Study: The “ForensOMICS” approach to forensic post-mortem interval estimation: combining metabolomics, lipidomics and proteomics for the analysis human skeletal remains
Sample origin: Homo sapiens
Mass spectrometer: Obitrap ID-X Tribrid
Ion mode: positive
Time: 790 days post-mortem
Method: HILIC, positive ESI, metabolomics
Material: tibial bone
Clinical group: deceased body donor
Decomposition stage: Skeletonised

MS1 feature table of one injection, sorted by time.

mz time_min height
496.4197 3.50 7.7e4
280.1273 3.50 7.6e4
318.1438 3.50 7.5e4
283.2118 3.50 7.4e4
690.9943 3.50 7.4e4
945.6488 3.50 7.1e4
815.0748 3.50 6.8e4
185.1278 3.50 6.6e4
511.2859 3.50 6.6e4
627.4340 3.50 6.3e4
305.1560 3.50 6.3e4
844.5844 3.50 6.3e4
312.1543 3.50 6.0e4
121.0391 3.50 6.0e4
464.4301 3.50 5.9e4
474.2899 3.50 5.8e4
453.7846 3.50 5.7e4
337.1859 3.50 5.6e4
365.1428 3.50 5.6e4
399.2232 3.50 5.6e4
347.1917 3.50 5.5e4
138.0657 3.50 5.4e4
304.1896 3.50 5.3e4
214.1259 3.50 5.0e4
155.0809 3.50 5.0e4
385.2076 3.50 5.0e4
436.3989 3.50 4.9e4
311.1339 3.51 7.3e4
288.0945 3.51 5.3e4
343.1604 3.53 7.2e4
273.1548 3.55 1.2e5
134.0959 3.55 5.6e4
166.1221 3.56 1.1e5
318.2126 3.56 6.9e4
138.0909 3.57 8.3e4
229.1652 3.57 6.7e4
511.2496 3.57 6.7e4
311.1703 3.57 6.3e4
116.1066 3.59 2.1e5
398.2027 3.59 9.0e4
